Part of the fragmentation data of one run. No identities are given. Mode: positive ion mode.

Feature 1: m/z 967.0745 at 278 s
[102.0558/4 131.0768/4 218.0035/3 223.1550/3 227.9264/4 291.9396/4 298.1718/3 309.1498/4 318.1295/3 319.9384/3 321.1699/3 321.9361/4 365.2632/4 398.0502/3 416.6880/4 419.9901/3 655.7333/5 677.9793/6 747.0411/4 789.9839/13 815.1899/4 823.5090/4 834.9253/4 862.1633/6 922.0114/100 923.0284/15 960.8292/4]

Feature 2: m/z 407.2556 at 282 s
[89.0626/11 109.0627/10 111.1194/15 164.9892/17 201.0611/14 233.1837/11 246.1319/18 248.0981/17 271.8159/16 293.1169/15 326.8088/12 353.2026/10 364.2003/6 369.1658/12 371.2627/11 372.3110/4 382.3105/14 389.1826/9 390.2668/9 405.2221/13 405.2933/11 407.2543/100]

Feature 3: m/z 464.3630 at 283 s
[82.9501/14 99.0498/40 103.0787/10 166.0881/12 206.0319/16 228.1182/11 237.0223/12 254.2017/13 287.2183/19 288.2568/16 295.0440/12 295.0583/14 313.1745/11 336.1133/13 337.2381/16 357.2009/14 375.2022/21 377.1396/19 390.1233/10 403.2990/13 423.1251/12 429.7991/18 440.2017/12 443.1220/16 443.3167/13 449.2767/11 462.3066/18 464.3579/100]

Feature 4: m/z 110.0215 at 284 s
[87.0034/46 99.0159/31 110.0216/100]

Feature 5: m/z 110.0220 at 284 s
[87.0039/28 90.0093/10 110.0223/100]

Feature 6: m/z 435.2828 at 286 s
[103.0790/24 135.1163/14 139.0487/17 177.1081/16 191.1207/19 195.1327/15 198.1844/26 205.1471/23 207.1409/15 226.0673/15 228.1193/45 230.1270/15 230.1927/17 243.2139/15 272.2135/15 308.0825/15 324.1194/15 344.2729/18 353.9518/16 354.2385/14 389.1352/16 397.1891/17 399.0700/15 413.7325/15 417.2832/26 418.2794/18 432.7530/15 435.2791/100]

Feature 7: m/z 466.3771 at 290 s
[132.0997/2 161.1355/1 207.1371/1 215.1660/1 220.1566/5 236.1466/1 286.2729/13 287.2729/2 294.1882/2 294.2379/1 298.1889/2 299.1989/1 300.2957/3 307.9984/1 374.3250/11 375.3299/1 378.3333/1 387.2990/1 405.3114/1 407.1201/1 420.3212/1 444.1569/1 445.1432/1 448.3600/1 449.3666/1 464.3537/1 464.3965/2 466.3734/100]

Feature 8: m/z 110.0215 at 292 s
[87.0047/16 89.5076/22 90.7643/4 98.5128/100 110.0217/26]

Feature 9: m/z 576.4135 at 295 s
[88.0489/14 141.0479/15 177.1120/34 185.0782/14 193.0567/21 243.1181/29 254.1969/16 256.1122/14 259.2040/15 266.1690/18 287.1518/27 288.1302/21 332.1697/15 400.3021/31 401.2997/21 407.2125/30 407.2383/19 408.2269/95 409.2313/24 413.1743/16 444.3326/27 446.1805/14 488.3650/23 526.1149/14 539.3031/22 573.3931/15 574.3691/18 576.4064/100]

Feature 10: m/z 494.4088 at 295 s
[89.0569/10 101.0950/12 103.0791/12 121.0963/9 137.1781/9 145.1237/10 176.1317/10 197.1031/10 228.1184/12 241.0716/14 256.2576/13 275.0605/8 299.2883/15 300.2840/11 327.1486/11 344.3097/17 358.2882/9 380.2735/9 387.1397/13 426.7964/10 432.3676/10 451.0731/12 452.0075/9 475.2828/9 476.3896/19 477.3977/9 491.3259/9 494.4056/100]

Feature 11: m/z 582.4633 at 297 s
[117.0942/2 133.0832/2 177.1040/2 193.0494/5 206.0564/2 207.0629/1 247.2001/2 272.0987/2 285.1840/2 287.1941/2 300.2946/2 344.3118/2 345.1205/2 375.2155/4 380.2177/2 388.3397/18 389.3427/6 397.2403/1 404.6811/1 432.3632/12 433.3777/5 435.2487/2 447.9095/2 455.1458/2 481.1451/1 559.3080/1 580.4271/2 582.4589/100]

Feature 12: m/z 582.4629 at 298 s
[89.0607/6 133.0858/7 191.1299/6 198.0890/7 206.0559/7 220.1599/7 235.1711/9 256.2551/5 289.1684/9 337.2306/7 344.3386/5 372.2020/6 385.1013/8 388.2953/5 388.3365/25 389.3418/5 397.2353/6 409.2759/5 416.2027/5 419.1311/5 432.3660/14 433.3648/11 457.2050/7 530.0725/6 539.3515/7 548.3598/7 552.5884/5 582.4581/100]

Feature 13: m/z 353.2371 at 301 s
[108.0907/48 113.0950/30 131.0887/28 134.1069/26 145.1103/30 155.1421/28 167.1060/87 187.1182/27 203.1815/51 238.1110/32 250.0979/34 256.2130/28 271.2076/45 273.2246/37 287.2110/29 289.2115/92 300.0925/27 301.2112/35 305.2012/42 307.2260/79 316.2183/29 317.2130/100 318.2119/33 319.2296/75 335.2182/71 336.2514/25 337.2289/40 351.2128/26]

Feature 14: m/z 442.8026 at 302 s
[133.0861/76 133.1029/60 177.1683/82 182.1035/97 194.8441/49 234.1534/54 242.2058/100 254.2461/63 257.1481/58 268.0874/61 286.2704/55 289.2618/87 300.2945/81 304.2345/53 308.7302/70 334.2576/73 337.7594/95 375.2086/54 383.2652/70 402.2682/48 419.2256/67 423.3275/45 428.1758/50 428.3171/53 431.8109/91 432.3134/71 440.2881/47 441.2185/68]

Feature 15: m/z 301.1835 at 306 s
[107.0855/3 115.1021/3 117.0703/4 131.0882/7 145.1068/4 147.0799/3 147.1122/3 159.0437/3 161.1034/4 175.0962/3 187.1497/4 195.1202/3 199.1473/7 201.0848/3 213.1628/3 233.0884/2 241.1564/3 254.1999/2 255.1728/30 255.2086/3 256.1748/5 261.1410/2 269.7791/2 276.0895/5 279.7994/3 282.1864/3 299.1639/5 301.1801/100]

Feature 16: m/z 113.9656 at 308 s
[112.9906/20 113.0392/29 113.9632/100 114.0274/42 114.0934/76]

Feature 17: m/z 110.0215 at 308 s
[87.0034/88 99.0142/32 99.0545/18 110.0203/100]

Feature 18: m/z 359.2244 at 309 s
[101.0709/17 173.1308/19 182.1672/13 193.9834/15 209.1191/17 230.1111/12 254.2108/13 288.1059/7 294.1269/13 301.7106/4 313.1689/10 314.1951/19 324.2283/12 332.2751/10 354.2104/13 357.1982/70 357.2524/3 359.2240/100]

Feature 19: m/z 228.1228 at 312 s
[141.9411/23 144.9549/14 151.1132/15 159.0774/23 173.1317/26 195.1450/16 211.1726/15 219.1064/23 228.1233/100]

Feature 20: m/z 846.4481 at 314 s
[119.0865/38 120.0911/5 135.0814/4 281.1389/12 415.2115/100 416.2150/23 432.2377/35 433.2414/11 437.1923/18 808.0046/3]

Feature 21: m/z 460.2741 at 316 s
[91.0678/8 117.0970/7 119.0877/94 120.0890/9 129.0563/18 133.0894/7 135.0822/46 144.0784/19 159.1164/8 175.0963/7 189.0340/7 191.1408/7 265.0560/7 281.1354/23 358.1769/7 361.1333/7 369.1918/8 391.1601/6 398.1846/7 405.3298/7 415.2120/100 416.1474/6 416.2158/32 417.2131/9 450.7766/9 457.2813/6 458.3023/7 460.2675/68]

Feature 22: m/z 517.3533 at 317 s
[129.0909/23 187.1118/19 213.1367/24 219.1671/35 228.1194/39 249.1810/30 309.1897/29 310.1785/22 355.1885/25 355.2199/22 358.2449/25 359.1991/23 388.2159/19 420.3377/34 453.6578/22 456.3119/23 457.2746/35 457.3027/31 458.3259/20 459.3262/21 467.3098/21 470.3045/19 480.2203/19 480.2483/25 485.3660/22 511.2897/37 511.7862/43 517.3573/100]

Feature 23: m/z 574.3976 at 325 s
[95.0824/7 99.0857/7 148.1212/11 160.0700/10 168.0738/8 198.0927/15 241.1343/7 255.2480/9 259.2279/8 287.1225/14 287.2006/8 291.2300/9 308.6985/7 319.2221/9 357.1745/7 367.2162/10 393.2807/7 468.2576/8 501.2382/7 505.2881/7 511.2987/7 516.2996/12 524.2953/7 531.4941/9 538.1814/9 565.3966/9 566.9471/8 574.3948/100]

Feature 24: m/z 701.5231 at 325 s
[239.1475/11 281.1005/8 285.2321/10 332.2208/11 333.2101/11 338.9856/11 358.2987/18 359.3060/22 402.3220/20 415.0280/9 446.3457/42 447.3472/17 490.3772/14 498.2795/9 503.3112/9 504.2661/13 534.4037/54 535.3908/9 535.4206/10 536.4020/9 579.4260/10 580.4398/9 663.3656/10 677.6104/16 684.4940/100 685.4957/26 686.4951/22 699.4221/11]

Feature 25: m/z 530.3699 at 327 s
[89.0608/6 101.0903/11 113.9809/7 117.0559/7 133.0868/7 149.0239/5 177.1095/6 227.2178/7 228.1185/8 230.1342/6 249.0476/6 254.2469/7 337.2234/6 340.1825/6 341.1716/6 375.2186/6 385.1601/6 452.2821/7 455.1198/6 472.1326/8 475.2774/6 480.3094/6 487.3115/8 495.2072/6 497.3008/6 528.2679/10 528.6540/8 530.3649/100]

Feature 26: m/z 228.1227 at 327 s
[105.0336/13 111.1198/25 151.0453/60 163.9613/22 181.0942/15 186.9526/30 228.1220/100]

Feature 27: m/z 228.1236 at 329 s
[129.9428/17 186.9271/22 186.9566/18 187.9606/17 191.1806/16 196.0948/17 211.2140/17 228.1227/100]

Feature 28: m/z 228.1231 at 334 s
[100.9549/27 113.9650/15 174.0623/23 194.1174/35 222.9900/15 228.1196/100]

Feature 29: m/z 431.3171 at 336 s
[85.0650/31 103.0670/28 112.9936/23 122.1008/20 133.0649/22 162.1331/21 163.1475/21 175.1430/28 181.1626/23 213.1619/21 217.1557/22 221.1505/20 228.1230/41 229.2085/28 247.2768/23 281.1855/29 297.1777/26 324.2886/21 338.2476/21 364.1247/20 395.2892/46 396.3102/30 397.2847/23 403.1028/27 413.2994/55 413.3316/39 414.3109/37 431.3157/100]

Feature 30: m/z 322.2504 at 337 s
[95.0850/20 107.0856/9 119.0888/11 123.1146/12 131.0955/10 161.1295/10 167.1221/15 173.1550/10 179.1079/20 193.1230/14 201.1697/9 204.1449/9 205.1198/9 243.2156/10 247.1694/25 255.2203/11 257.2258/51 259.2149/10 263.1417/14 265.1700/9 267.2038/10 275.2377/10 302.2231/9 303.2318/100 303.2912/10 304.2353/31 306.2486/9 320.2234/30]

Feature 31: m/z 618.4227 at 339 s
[171.1802/3 185.0845/3 207.9807/2 209.0421/2 251.9469/2 268.9939/2 281.1721/2 285.1367/2 288.9347/2 301.2130/2 309.9489/2 310.9915/2 335.1819/2 344.1190/2 353.9446/2 385.2403/2 393.9646/2 402.3162/2 414.2399/2 455.9782/2 475.9955/2 499.3348/2 519.9615/3 540.0054/2 558.0069/2 599.4377/2 604.1769/2 618.4177/100]

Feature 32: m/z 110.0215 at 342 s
[82.9950/33 87.0034/100 99.9481/77 106.8801/37 110.0219/79]

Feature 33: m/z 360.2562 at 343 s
[109.1066/81 185.1310/96 191.1332/64 199.1096/51 199.1464/53 200.1169/45 209.1441/76 212.2387/50 215.0717/70 223.0752/54 229.0803/100 239.1636/73 253.1991/62 256.2397/82 256.2574/74 271.1833/70 274.1451/57 287.1686/55 291.1624/58 318.3026/66 319.2209/51 320.2337/47 321.1436/85 327.2383/81 342.2606/45 344.1587/51 344.2875/47 356.2084/48]

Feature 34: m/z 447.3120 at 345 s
[133.0943/45 148.0765/22 175.1365/33 189.1257/44 200.1582/21 201.1666/24 209.1559/29 212.2406/20 233.1539/22 255.2055/21 255.2433/28 256.2279/21 263.2017/20 306.9998/25 332.2538/21 364.2412/20 371.2586/24 386.1871/30 405.1915/28 406.3514/100 407.2037/20 412.2906/27 426.1369/33 427.0927/21 429.2931/23 430.3179/27 431.2412/21 442.2093/21]

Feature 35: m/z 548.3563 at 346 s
[89.0613/21 101.0688/13 101.0928/20 119.1089/14 147.1009/17 178.1433/14 217.0683/28 228.1240/100 279.1867/14 282.1474/16 298.3450/13 321.9518/17 341.2064/13 342.2493/16 349.0928/15 402.2708/19 403.1671/13 457.2993/14 463.2644/13 471.1798/16 491.3198/20 492.2727/18 497.0407/13 507.3023/21 539.5005/18 545.3397/20 545.3659/27 546.3610/28]

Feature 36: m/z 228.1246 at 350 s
[115.0360/6 121.1054/5 145.9304/15 146.1029/21 163.1284/18 185.9804/24 191.1420/44 196.9958/29 204.9655/20 209.9865/22 214.1092/56 215.1297/4 223.0136/18 228.1241/100]

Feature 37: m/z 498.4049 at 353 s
[111.0810/27 119.0888/20 135.1140/20 147.1032/27 171.1189/20 181.0576/19 187.1507/72 189.1674/50 201.1570/19 201.1705/20 209.1544/23 221.1517/19 235.1707/33 241.2187/24 261.1145/24 301.2113/24 367.3031/21 369.2830/26 373.3009/22 385.1568/22 409.3019/100 413.3018/65 445.2951/24 465.3003/20 475.3799/20 481.3681/28 482.3874/21 498.4060/53]

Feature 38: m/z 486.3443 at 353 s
[103.0382/8 127.1509/16 161.1152/14 177.1183/7 182.0577/10 189.1611/7 195.1075/6 204.1293/7 210.1103/7 228.1085/8 229.1945/6 242.0591/7 242.2334/7 316.1551/6 327.2100/6 327.2749/6 331.2214/6 343.2033/6 384.2262/8 405.1858/6 405.2169/8 407.3368/9 429.2112/8 435.3267/7 436.2736/7 437.3039/6 467.3157/6 486.3376/100]

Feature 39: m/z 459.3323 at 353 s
[83.0701/5 140.0656/5 174.0579/7 176.1340/5 207.1105/5 213.0308/5 213.1633/6 227.0443/4 231.1742/6 247.1532/5 249.1449/4 268.8291/4 281.0795/7 296.2103/6 301.0364/5 319.1879/5 325.3408/5 331.0636/4 392.1553/6 406.3006/5 409.1537/5 421.2725/5 449.2692/5 456.2917/5 457.2162/9 457.2981/6 457.3649/15 459.3290/100]

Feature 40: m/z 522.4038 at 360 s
[240.2317/100 241.2357/23 478.3740/15 479.3804/4 494.4071/4 522.3989/62]

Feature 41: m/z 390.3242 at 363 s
[212.2368/4 213.2411/3 240.2327/100 241.2362/15 390.3207/47]

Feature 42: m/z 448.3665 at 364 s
[254.2473/100 255.2519/15 448.3615/19]

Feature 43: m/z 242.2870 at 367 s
[97.1056/15 109.0094/2 151.0051/4 156.9787/8 242.2875/100]

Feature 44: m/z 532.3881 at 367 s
[95.0847/10 147.0793/11 231.1974/10 234.1897/17 235.1527/16 261.1357/10 291.2014/10 345.2464/10 361.1883/12 377.9670/9 393.3307/10 426.2255/15 445.2027/12 453.3110/11 457.3285/15 471.3443/11 474.3391/12 474.8026/11 493.3287/100 495.3568/11 499.3240/9 515.3555/48 516.3525/11 516.3874/18 517.3468/10 529.3521/10 530.3929/14 532.3894/80]

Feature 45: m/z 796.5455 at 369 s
[117.0845/6 177.1087/10 247.2099/6 259.2144/5 277.2136/20 278.2167/9 303.2291/6 321.2363/5 325.2142/5 338.2660/5 355.1459/5 368.1698/5 411.1302/6 412.1855/5 431.2689/5 436.1111/5 501.2405/6 525.3885/5 544.0670/5 554.9307/5 669.4275/5 681.3702/5 683.1606/7 716.9088/6 781.4805/7 793.5486/6 794.5358/10 796.5408/100]

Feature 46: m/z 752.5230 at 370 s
[119.0431/15 131.0719/10 160.0823/10 163.1104/10 164.1126/15 177.1115/11 189.0498/12 209.1181/10 234.1883/12 255.2095/9 275.2422/26 277.1976/12 277.2187/19 296.8946/14 299.1799/9 343.2206/10 365.1964/11 408.1613/10 453.3112/11 604.4366/12 655.3043/10 712.9265/9 724.1924/15 740.4550/10 742.8740/15 749.5137/20 750.4686/17 752.5227/100]

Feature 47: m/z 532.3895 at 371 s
[131.0840/8 165.0951/21 177.1126/10 209.1281/7 212.1465/6 228.1140/12 229.1335/6 234.1943/9 240.2391/7 261.1536/8 265.1682/7 277.2162/12 283.1416/9 343.2227/7 387.2166/6 409.3579/7 425.3364/6 470.2135/6 471.3135/17 472.3134/15 515.3553/57 515.5295/7 516.3689/30 517.3613/9 529.3533/15 530.2531/7 530.3625/8 532.3843/100]

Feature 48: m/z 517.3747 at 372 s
[134.0909/3 143.1077/2 165.0994/3 166.0893/2 167.1089/2 177.1159/3 177.1669/2 209.1212/2 229.2226/2 253.2023/2 277.2149/2 304.1490/2 305.2298/2 307.1939/3 319.2200/2 326.2240/2 339.1526/2 365.2599/2 403.2425/2 421.2717/2 434.1985/2 469.1957/2 479.2677/2 493.1192/2 514.4240/3 515.2969/3 515.3521/10 517.3704/100]

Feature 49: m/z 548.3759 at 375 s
[89.0570/6 109.1020/4 131.0728/4 147.1005/6 151.1146/5 166.1077/5 199.9724/4 207.1430/5 228.1202/100 229.1225/8 231.1307/3 251.0725/4 256.2474/4 269.1437/4 275.1940/3 278.7132/4 283.1999/5 325.2072/10 339.1614/4 343.2203/11 344.2214/5 436.7895/4 451.3626/4 452.3942/4 452.4163/4 500.2848/5 505.9715/4 508.9871/4]

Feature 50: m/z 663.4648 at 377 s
[87.0452/6 133.0869/8 145.1233/5 177.1127/8 178.1167/5 209.1089/6 228.0418/6 229.8165/6 291.2335/8 294.2009/5 296.2281/6 325.2123/33 326.2137/12 335.2234/5 341.2041/14 341.6831/7 343.2234/100 344.2247/25 345.2411/9 348.9910/6 366.2357/7 384.2491/17 393.1631/6 660.4138/8 660.4683/7 661.3989/26 661.4665/6 661.8923/35]

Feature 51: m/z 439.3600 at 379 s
[89.0613/80 109.1023/50 111.1183/54 121.0648/79 127.1464/63 131.0668/52 138.9057/63 165.1042/53 175.1131/82 203.1731/85 205.1975/100 208.1284/57 210.1395/58 213.0869/58 216.1870/52 217.1918/64 239.1354/48 249.0225/60 249.1718/49 255.2058/65 255.2305/62 275.1569/69 305.1321/53 355.2796/48 372.1720/59 381.1702/48 421.6874/48 436.7469/77]

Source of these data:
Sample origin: Homo sapiens
MS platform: maXis
Preparation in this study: Skin swab extracts analysed by LC-MS/MS on a maXis qTOF instrument.
Material: skin swab extract
Project: skin swabs
